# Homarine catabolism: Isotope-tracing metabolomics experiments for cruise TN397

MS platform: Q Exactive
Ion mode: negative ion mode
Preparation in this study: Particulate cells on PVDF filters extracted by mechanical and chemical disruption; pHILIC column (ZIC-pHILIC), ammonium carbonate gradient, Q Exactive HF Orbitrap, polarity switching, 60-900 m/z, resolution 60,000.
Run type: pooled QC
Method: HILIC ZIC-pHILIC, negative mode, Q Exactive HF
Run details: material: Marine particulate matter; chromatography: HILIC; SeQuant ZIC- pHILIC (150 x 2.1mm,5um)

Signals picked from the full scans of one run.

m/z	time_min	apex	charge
211.912	4.03	6.3e4	-
151.039	4.03	5.2e4	-
249.046	4.03	4.5e4	-
96.976	4.04	2.3e5	-
239.140	4.04	7.5e4	-
249.178	4.04	6.3e4	-
101.060	4.07	3.0e5	-
213.089	4.07	1.3e5	-
96.044	4.07	8.2e4	-
117.045	4.07	8.2e4	-
82.960	4.07	6.7e4	-
96.019	4.07	6.3e4	-
187.073	4.07	6.1e4	-
61.010	4.07	5.6e4	-
159.030	4.07	5.6e4	-
111.019	4.09	3.5e5	-
157.011	4.09	6.5e4	-
84.044	4.10	1.1e5	-
210.078	4.10	1.0e5	-
336.328	4.10	7.4e4	-
227.105	4.10	6.9e4	-
189.089	4.10	5.7e4	-
211.073	4.10	4.7e4	-
110.071	4.10	4.3e4	-
148.070	4.10	3.9e4	-
88.039	4.10	3.4e4	-
134.059	4.12	8.9e4	-
131.043	4.12	6.2e4	-
172.070	4.12	5.2e4	-
116.933	4.12	5.0e4	-
237.089	4.12	4.7e4	-
176.082	4.13	6.6e4	-
179.057	4.13	4.7e4	-
90.970	4.15	5.2e4	-
139.937	4.18	7.1e4	-
61.037	4.19	6.7e4	-
93.000	4.19	4.0e4	-
91.039	4.21	5.4e4	-
144.975	4.24	5.2e4	-
248.900	4.24	4.5e4	-
85.003	4.25	5.7e4	-
199.170	4.25	5.6e4	-
249.970	4.27	2.6e5	-
179.057	4.29	8.9e4	-
67.029	4.30	4.3e5	-
135.067	4.30	4.1e5	-
99.019	4.30	4.1e5	-
121.040	4.30	3.8e5	-
134.071	4.30	3.0e5	-
98.035	4.30	2.5e5	-
84.019	4.30	2.2e5	-
161.046	4.30	2.0e5	-
84.027	4.30	2.0e5	-
112.051	4.30	2.0e5	-
94.004	4.30	1.8e5	-
94.040	4.30	1.7e5	-
138.030	4.30	1.7e5	-
85.040	4.30	1.7e5	-
140.046	4.30	1.6e5	-
188.057	4.30	1.6e5	-
137.046	4.30	1.6e5	-
117.020	4.30	1.4e5	-
80.024	4.30	1.3e5	-
93.020	4.30	1.3e5	-
166.062	4.30	1.3e5	-
126.030	4.30	1.2e5	-
201.078	4.30	1.2e5	-
204.089	4.30	1.1e5	-
139.050	4.30	1.1e5	-
96.019	4.30	1.0e5	-
174.067	4.30	8.8e4	-
228.089	4.30	8.7e4	-
101.035	4.30	8.7e4	-
99.055	4.30	8.4e4	-
199.073	4.30	7.6e4	-
149.054	4.30	7.3e4	-
61.027	4.33	1.0e5	-
164.046	4.39	9.7e4	-
123.996	4.39	5.0e4	-
226.958	4.39	4.5e4	-
98.966	4.42	4.1e5	-
293.176	4.42	7.3e4	-
214.080	4.44	1.2e5	-
181.937	4.44	8.5e4	-
146.965	4.45	1.7e5	-
159.030	4.45	8.0e4	-
61.037	4.45	6.7e4	-
62.984	4.47	2.9e5	-
100.039	4.47	1.3e5	-
85.003	4.47	6.7e4	-
249.098	4.47	6.7e4	-
209.949	4.48	7.6e4	-
146.046	4.50	1.0e5	-
146.054	4.50	9.3e4	-
137.071	4.50	7.6e4	-
99.055	4.50	5.6e4	-
133.040	4.51	1.9e5	-
158.046	4.51	1.7e5	-
190.073	4.51	1.7e5	-
115.029	4.51	1.4e5	-
61.027	4.51	1.3e5	-
169.051	4.51	1.1e5	-
132.039	4.51	9.7e4	-
166.062	4.51	8.8e4	-
230.105	4.51	8.0e4	-
74.992	4.51	7.6e4	-
119.048	4.51	4.9e4	-
61.115	4.53	2.6e5	-
85.028	4.55	2.8e5	-
96.976	4.55	2.7e5	-
73.016	4.55	1.9e5	-
216.089	4.55	1.2e5	-
147.030	4.55	1.1e5	-
122.071	4.55	1.1e5	-
134.059	4.55	9.2e4	-
132.019	4.55	7.1e4	-
164.057	4.55	6.6e4	-
93.019	4.55	6.0e4	-
108.032	4.55	5.3e4	-
174.078	4.56	1.5e5	-
213.089	4.56	1.2e5	-
62.013	4.56	9.8e4	-
105.983	4.56	9.1e4	-
176.057	4.56	8.8e4	-
164.046	4.56	8.0e4	-
151.050	4.56	7.2e4	-
115.050	4.56	6.8e4	-
106.097	4.56	6.6e4	-
211.073	4.56	6.1e4	-
227.105	4.56	5.1e4	-
110.071	4.56	5.0e4	-
115.006	4.56	4.1e4	-
135.055	4.58	1.6e5	-
142.040	4.58	1.0e5	-
85.040	4.58	9.3e4	-
248.766	4.58	8.8e4	-
228.089	4.58	8.6e4	-
112.014	4.58	6.9e4	-
176.082	4.58	6.8e4	-
154.061	4.58	5.8e4	-
141.066	4.58	4.7e4	-
198.078	4.59	1.7e5	-
204.089	4.59	8.2e4	-
187.073	4.59	8.2e4	-
199.170	4.61	4.2e4	-
94.004	4.64	1.1e5	-
117.019	4.65	1.3e5	-
96.019	4.65	6.0e4	-
98.966	4.67	3.9e5	-
109.941	4.67	6.5e4	-
82.960	4.70	7.1e4	-
238.128	4.70	6.4e4	-
85.003	4.70	5.7e4	-
227.202	4.70	4.8e4	-
171.138	4.72	8.0e4	-
97.003	4.72	4.9e4	-
101.035	4.75	7.0e4	-
128.009	4.75	4.1e4	-
124.059	4.75	3.5e4	-
117.020	4.78	9.9e4	-
201.078	4.78	8.9e4	-
201.089	4.78	7.5e4	-
110.071	4.78	6.3e4	-
164.065	4.78	5.2e4	-
114.055	4.78	4.9e4	-
200.057	4.78	4.3e4	-
108.044	4.81	6.3e4	-
96.019	4.81	5.5e4	-
239.113	4.82	5.6e4	-
248.766	4.84	7.1e4	-
249.178	4.84	3.9e4	-
69.008	4.85	2.4e5	-
125.071	4.85	9.2e4	-
237.090	4.85	5.6e4	-
76.003	4.87	1.6e5	-
166.062	4.87	1.0e5	-
80.024	4.87	9.6e4	-
99.055	4.87	9.0e4	-
176.057	4.87	6.8e4	-
131.043	4.87	4.6e4	-
164.071	4.88	4.0e5	-
77.968	4.88	6.1e4	-
137.071	4.88	5.5e4	-
249.045	4.90	4.3e4	-
243.100	4.91	4.8e4	-
182.047	4.91	4.2e4	-
115.014	4.91	4.1e4	-
222.970	4.94	4.7e4	-
61.027	4.96	1.2e5	-
159.030	4.96	5.4e4	-
119.048	4.97	3.9e4	-
129.030	5.00	3.9e4	-
473.283	5.02	4.3e4	-
266.090	5.03	8.0e4	-
100.003	5.05	5.9e4	-
116.034	5.06	6.4e4	-
61.003	5.08	1.4e5	-
116.933	5.08	5.9e4	-
228.070	5.08	3.7e4	-
336.327	5.09	6.3e4	-
126.904	5.11	4.0e4	-
103.039	5.13	4.4e4	-
114.055	5.13	4.2e4	-
61.037	5.14	7.5e4	-
80.011	5.14	5.7e4	-
124.002	5.14	5.2e4	-
172.121	5.14	4.4e4	-
90.027	5.16	1.9e5	-
176.057	5.17	8.0e4	-
93.008	5.19	4.7e5	-
146.071	5.19	4.5e5	-
162.067	5.19	4.5e5	-
177.078	5.19	4.4e5	-
186.078	5.19	4.3e5	-
108.019	5.19	4.3e5	-
149.046	5.19	4.1e5	-
173.083	5.19	4.0e5	-
134.071	5.19	3.7e5	-
172.062	5.19	3.7e5	-
116.024	5.19	3.6e5	-
189.078	5.19	3.5e5	-
119.024	5.19	3.3e5	-
144.056	5.19	3.2e5	-
89.013	5.19	2.9e5	-
198.078	5.19	2.8e5	-
200.094	5.19	2.8e5	-
161.046	5.19	2.8e5	-
160.051	5.19	2.7e5	-
119.060	5.19	2.5e5	-
125.035	5.19	2.4e5	-
117.020	5.19	2.4e5	-
84.019	5.19	2.4e5	-
123.067	5.19	2.4e5	-
161.083	5.19	2.3e5	-
162.078	5.19	2.3e5	-
202.073	5.19	2.3e5	-
178.062	5.19	2.3e5	-
146.035	5.19	2.3e5	-
179.057	5.19	2.2e5	-
158.046	5.19	2.2e5	-
151.062	5.19	2.1e5	-
190.073	5.19	2.1e5	-
187.062	5.19	2.1e5	-
137.035	5.19	2.1e5	-
148.062	5.19	2.0e5	-
225.089	5.19	2.0e5	-
94.040	5.19	1.9e5	-
149.082	5.19	1.9e5	-
184.062	5.19	1.9e5	-
216.089	5.19	1.8e5	-
201.078	5.19	1.8e5	-
158.072	5.19	1.8e5	-
185.083	5.19	1.8e5	-
174.078	5.19	1.8e5	-
165.078	5.19	1.8e5	-
104.024	5.19	1.8e5	-
156.056	5.19	1.8e5	-
138.030	5.19	1.7e5	-
127.050	5.19	1.7e5	-
152.046	5.19	1.6e5	-
166.062	5.19	1.6e5	-
164.082	5.19	1.6e5	-
173.046	5.19	1.6e5	-
139.050	5.19	1.6e5	-
112.040	5.19	1.5e5	-
204.089	5.19	1.5e5	-
164.046	5.19	1.5e5	-
142.040	5.19	1.5e5	-
201.089	5.19	1.5e5	-
95.060	5.19	1.5e5	-
123.019	5.19	1.4e5	-
112.051	5.19	1.4e5	-
188.094	5.19	1.4e5	-
215.105	5.19	1.4e5	-
122.071	5.19	1.4e5	-
180.077	5.19	1.3e5	-
154.061	5.19	1.3e5	-
174.067	5.19	1.3e5	-
176.082	5.19	1.3e5	-
239.106	5.19	1.2e5	-
155.036	5.19	1.2e5	-
188.057	5.19	1.2e5	-
139.062	5.19	1.2e5	-
210.078	5.19	1.1e5	-
137.046	5.19	1.1e5	-
182.047	5.19	1.1e5	-
93.020	5.19	1.1e5	-
117.045	5.19	1.1e5	-
205.073	5.19	1.1e5	-
93.045	5.19	1.1e5	-
196.063	5.19	1.0e5	-
110.024	5.19	1.0e5	-
151.050	5.19	1.0e5	-
159.030	5.19	1.0e5	-
143.035	5.19	1.0e5	-
241.084	5.19	1.0e5	-
230.105	5.19	9.9e4	-
97.051	5.19	9.9e4	-
191.057	5.19	9.9e4	-
178.073	5.19	9.5e4	-
101.035	5.19	9.4e4	-
218.105	5.19	9.4e4	-
228.089	5.19	9.3e4	-
227.105	5.19	9.3e4	-
211.073	5.19	9.2e4	-
187.073	5.19	9.2e4	-
243.100	5.19	8.8e4	-
126.030	5.19	8.2e4	-
176.094	5.19	7.5e4	-
238.128	5.19	5.3e4	-
160.062	5.20	2.7e5	-
213.089	5.20	2.0e5	-
183.067	5.20	1.7e5	-
191.093	5.20	1.7e5	-
146.046	5.20	1.6e5	-
115.029	5.20	1.3e5	-
119.035	5.20	1.2e5	-
68.024	5.20	8.2e4	-
224.094	5.20	6.6e4	-
226.953	5.22	5.0e4	-
311.169	5.22	4.9e4	-
123.958	5.22	3.5e4	-
98.966	5.23	3.6e5	-
112.014	5.23	6.7e4	-
90.970	5.23	5.2e4	-
84.008	5.25	2.2e5	-
78.918	5.25	8.2e4	-
136.059	5.26	6.7e4	-
115.006	5.26	5.6e4	-
215.009	5.28	4.9e4	-
221.155	5.28	4.8e4	-
166.062	5.31	8.2e4	-
229.084	5.31	5.8e4	-
336.327	5.31	5.2e4	-
96.019	5.31	4.2e4	-
94.997	5.31	3.8e4	-
61.005	5.34	7.7e4	-
223.074	5.34	4.3e4	-
122.054	5.34	4.2e4	-
106.097	5.37	6.3e4	-
252.101	5.37	4.5e4	-
171.138	5.40	6.8e4	-
207.066	5.42	6.7e4	-
93.020	5.42	6.4e4	-
164.057	5.42	4.1e4	-
98.966	5.43	3.6e5	-
77.968	5.43	5.2e4	-
170.047	5.43	5.0e4	-
214.080	5.45	8.8e4	-
119.043	5.45	3.8e4	-
196.062	5.46	8.0e4	-
137.071	5.46	7.7e4	-
147.056	5.46	5.8e4	-
172.070	5.46	5.7e4	-
158.055	5.46	5.5e4	-
238.128	5.46	5.0e4	-
116.933	5.48	7.3e4	-
74.993	5.48	7.2e4	-
199.170	5.49	6.9e4	-
79.956	5.52	1.3e5	-
228.070	5.52	4.8e4	-
124.006	5.52	3.9e4	-
61.036	5.54	1.1e5	-
105.982	5.54	7.4e4	-
114.055	5.57	5.6e4	-
129.029	5.57	3.8e4	-
76.987	5.58	4.4e5	-
68.024	5.58	9.6e4	-
221.155	5.58	6.0e4	-
191.057	5.60	9.4e4	-
61.011	5.60	6.4e4	-
108.044	5.60	5.8e4	-
97.958	5.62	5.2e4	-
134.046	5.63	1.9e5	-
205.073	5.63	6.4e4	-
137.054	5.63	6.3e4	-
98.966	5.65	3.4e5	-
119.060	5.66	1.9e5	-
117.020	5.66	1.5e5	-
203.093	5.66	1.2e5	-
169.051	5.66	1.2e5	-
196.062	5.66	1.0e5	-
227.105	5.66	7.9e4	-
103.029	5.66	5.3e4	-
213.089	5.68	1.5e5	-
211.073	5.68	7.2e4	-
223.073	5.68	6.8e4	-
151.050	5.68	5.6e4	-
131.060	5.68	5.4e4	-
98.966	5.69	3.7e5	-
214.079	5.69	7.0e4	-
99.055	5.69	6.9e4	-
77.968	5.69	6.2e4	-
249.178	5.69	5.9e4	-
228.070	5.69	4.4e4	-
122.024	5.69	4.1e4	-
248.766	5.72	8.3e4	-
115.014	5.72	6.0e4	-
94.931	5.72	5.7e4	-
85.003	5.72	4.3e4	-
